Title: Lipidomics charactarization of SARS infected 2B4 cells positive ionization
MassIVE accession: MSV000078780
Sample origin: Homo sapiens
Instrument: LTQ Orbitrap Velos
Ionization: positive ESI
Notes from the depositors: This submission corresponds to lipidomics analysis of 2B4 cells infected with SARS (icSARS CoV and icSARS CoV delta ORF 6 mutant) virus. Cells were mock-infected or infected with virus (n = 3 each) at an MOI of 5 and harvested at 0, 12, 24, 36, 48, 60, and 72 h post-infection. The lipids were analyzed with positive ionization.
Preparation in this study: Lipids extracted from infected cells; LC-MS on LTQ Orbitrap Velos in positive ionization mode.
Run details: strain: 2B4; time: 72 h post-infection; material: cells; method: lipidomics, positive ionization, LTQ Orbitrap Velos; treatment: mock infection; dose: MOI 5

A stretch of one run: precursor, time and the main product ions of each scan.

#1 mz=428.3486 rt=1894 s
Dominant: 299.080 354.425 355.197 410.474
Intermediate: 243.064 288.252 298.093 311.268 340.983 411.301
Minor: 297.305 309.252 316.327 318.970 353.263 372.314 409.381

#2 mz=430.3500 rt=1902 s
Dominant: 311.276
Intermediate: 299.926 301.042 356.326 357.181 412.445 413.290
Minor: 318.883 320.868 328.256 341.994 374.243

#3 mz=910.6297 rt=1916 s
Dominant: 650.534
Intermediate: 282.959 628.551 649.536 892.545
Minor: 283.941 651.186 668.560

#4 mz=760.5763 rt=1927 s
Dominant: 184.024 506.430 606.568 760.586
Intermediate: 507.417 522.361 575.509 619.598 742.593 743.566
Minor: 480.477 578.478 605.607 699.536 717.576

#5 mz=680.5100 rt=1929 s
Dominant: 184.007 185.016
Intermediate: 186.006 624.402
Minor: 262.283 500.453 662.479

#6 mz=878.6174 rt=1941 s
Dominant: 183.981 536.510 860.603
Intermediate: 554.508
Minor: 550.320 568.353 693.661 698.618 878.629

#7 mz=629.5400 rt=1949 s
Dominant: 341.271 342.280 345.259
Intermediate: 271.202 289.192 343.280 611.493
Minor: 145.033 159.043 163.063 175.076 201.093 203.219 267.215 269.181 270.143 327.319 339.251 555.509 573.436 612.486

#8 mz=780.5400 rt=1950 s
Dominant: 184.028 185.042 547.401 548.402
Intermediate: 186.082 529.404 530.409 593.443 639.564 762.613
Minor: 549.427 622.471

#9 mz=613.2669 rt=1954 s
Dominant: 239.179 596.171
Intermediate: 339.992

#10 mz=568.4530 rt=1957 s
Dominant: 298.255 512.271 568.455
Intermediate: 297.129
Minor: 299.258 316.308 511.263 550.405

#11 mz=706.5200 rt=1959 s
Dominant: 184.032 185.021
Intermediate: 186.026 339.977
Minor: 349.300 566.139 650.406

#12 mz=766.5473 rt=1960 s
Dominant: 184.011 625.538 748.526 749.523
Intermediate: 403.264 706.537
Minor: 185.049 364.202 375.259 377.276 390.284 406.306 463.424 495.531 581.661 607.651 636.471 652.482 668.565 679.516 707.529 720.615

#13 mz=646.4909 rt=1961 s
Dominant: 591.307
Intermediate: 535.260 591.932 628.563
Minor: 132.046 184.009 590.458 600.587 629.493 637.421

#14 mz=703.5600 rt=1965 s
Dominant: 184.024 184.990
Intermediate: 186.023 685.603

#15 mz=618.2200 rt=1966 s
Dominant: 341.278 342.290 561.326 562.350 599.566 600.590 601.319
Intermediate: 247.209 259.225 265.211 267.234 277.216 279.248 280.218 333.282 335.196 339.290 558.499 572.471 573.415 574.414 582.512 583.404 608.730 609.479
Minor: 240.245 291.190 308.255 327.262 477.433 529.328 543.448 557.518 559.380 571.462 581.496

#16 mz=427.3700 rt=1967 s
Dominant: 185.095 269.177 297.174 315.207
Intermediate: 128.996 203.105 287.196
Minor: 315.809 341.234 371.225 409.355

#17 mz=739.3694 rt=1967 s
Dominant: 722.328
Intermediate: 184.018 365.322
Minor: 265.201 603.560 680.471

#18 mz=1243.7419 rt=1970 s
Dominant: 566.499 678.553 907.481
Intermediate: 548.398 580.604 639.483 698.470 729.641 749.543 779.891 781.589 782.813 844.601 860.483 900.681 937.286 946.282 1043.778 1116.746 1123.781 1136.700 1162.702 1184.974 1199.865 1208.811 1215.702 1225.790 1227.046 1228.098
Minor: 444.215 716.560 850.348 863.188 971.639 983.597 1113.879

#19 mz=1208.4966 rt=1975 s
Dominant: 726.603 893.381 896.771 906.928 982.038 1079.810 1099.898 1166.645 1169.129 1190.577 1199.378
Intermediate: 330.251 348.066 507.514 544.177 581.245 701.785 704.620 705.693 729.057 772.454 848.629 860.630 880.061 917.868 949.714 968.620 980.547 984.828 1005.600 1055.350 1134.797 1146.559 1165.358 1172.829 1173.790

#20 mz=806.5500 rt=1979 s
Dominant: 184.006
Intermediate: 184.975 607.567 621.535 788.550
Minor: 185.996 606.525 665.524

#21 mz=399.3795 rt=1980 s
Dominant: 97.089 111.087 125.088 139.095 299.178 307.259 325.328 343.094 381.328
Intermediate: 93.097 153.117 167.157 181.154 195.164 199.102 209.237 223.209 225.204 237.205 251.311 255.138 287.203 309.339 339.350 353.312 363.366
Minor: 91.125 95.132 113.150 127.124 141.151 183.195 191.205 193.182 273.333 344.150

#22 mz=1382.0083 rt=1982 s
Dominant: 678.512 704.554
Intermediate: 692.573 718.597 861.655 887.588
Minor: 1323.024

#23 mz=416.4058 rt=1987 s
Dominant: 119.034 120.017 296.098 399.361
Intermediate: 126.981 132.993 278.046 295.076 361.129 398.290
Minor: 91.033 128.047 134.075 205.101 247.072 248.096 260.133 277.016 279.100 280.103 360.172

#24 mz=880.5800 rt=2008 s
Dominant: 184.018 556.613
Intermediate: 605.673 621.524 681.571 695.592 862.569
Minor: 283.044 538.533 568.434 570.410 599.615 718.585 793.628 806.753 821.759 863.613

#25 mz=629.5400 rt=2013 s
Dominant: 341.276 342.284 345.258
Intermediate: 267.243 271.191 289.207 343.299 573.401 611.444
Minor: 145.099 159.048 163.120 173.082 175.090 189.151 203.134 215.141 269.211 270.206 327.233 339.253 555.465 612.485

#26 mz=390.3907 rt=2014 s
Dominant: 166.040 373.317
Intermediate: 372.290
Minor: 148.014 282.132 292.326 334.174 335.229 347.264 355.334 363.324

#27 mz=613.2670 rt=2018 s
Dominant: 239.155 596.141
Intermediate: 339.940 557.305
Minor: 327.292 596.833

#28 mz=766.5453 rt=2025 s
Dominant: 184.002 625.540 679.446 748.512 749.517
Intermediate: 185.003 375.218 403.257 623.439 706.575
Minor: 186.073 364.200 377.300 392.343 406.319 463.315 482.425 583.369 607.500 608.417 624.558 626.471 668.502 707.511

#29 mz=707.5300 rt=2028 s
Dominant: 183.989 184.989 185.997
Intermediate: 651.340 689.503
Minor: 186.974

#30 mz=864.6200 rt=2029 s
Dominant: 846.660
Intermediate: 520.581 521.493 522.512 540.527 679.584
Minor: 184.041 538.587 539.574 653.633 702.616 847.674

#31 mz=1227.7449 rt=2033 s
Dominant: 520.527 844.598 900.700 1006.679 1024.645 1209.803
Intermediate: 366.148 527.438 690.500 694.300 746.336 752.612 753.635 862.731 899.622 911.639 968.800 990.679 1007.653 1008.676 1042.648 1047.852 1065.689 1136.764 1164.851 1192.752 1220.352
Minor: 538.157 538.844 662.619 731.404 1046.727 1096.588 1098.694 1121.047 1154.770

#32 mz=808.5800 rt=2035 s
Dominant: 184.031 482.379 649.476 650.489 790.609
Intermediate: 184.966 537.403 621.461 623.604 648.487 666.543 667.570 678.516 762.585
Minor: 222.060 606.606 654.631 677.507 694.545 791.614

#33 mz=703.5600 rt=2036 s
Dominant: 184.049
Intermediate: 185.022 186.075 685.574
Minor: 366.413 695.155

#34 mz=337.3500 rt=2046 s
Dominant: 263.277 281.185 303.258 319.187 320.336 321.264
Intermediate: 109.115 135.099 149.076 163.100 165.076 179.224 245.231 254.168 264.199 268.251 282.216 301.329 323.255
Minor: 121.146 123.088 138.165 139.096 151.035 161.163 195.234 198.098 211.175 212.264 225.242 240.271 267.184 279.210 295.145 302.353 309.223

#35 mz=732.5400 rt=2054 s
Dominant: 184.019 185.006
Intermediate: 186.004

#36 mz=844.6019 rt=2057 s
Dominant: 264.231 502.505 520.509 659.614
Minor: 503.482 504.533 521.586 660.414 682.595

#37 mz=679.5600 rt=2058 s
Dominant: 184.004 623.371 661.456
Intermediate: 184.986 567.318
Minor: 185.992 595.415 605.362 607.394 662.411

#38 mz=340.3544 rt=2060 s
Dominant: 247.224 265.236 304.284 322.296 323.286
Intermediate: 83.104 95.092 97.113 109.068 111.139 121.034 135.077 149.097 151.161 163.094 177.168 248.274 266.235 283.193 284.159 305.288
Minor: 123.128 125.105 136.129 137.139 139.162 150.117 153.062 164.155 165.135 191.111 227.200 241.238 255.221 269.311 325.083

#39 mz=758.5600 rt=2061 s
Dominant: 184.024 185.011
Intermediate: 186.029
Minor: 604.610 617.612 740.544

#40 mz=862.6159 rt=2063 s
Dominant: 520.536 844.630
Intermediate: 538.510 677.620 726.516 731.652 845.517
Minor: 184.011 518.571 519.606 651.631 682.629 700.609 775.630 826.641
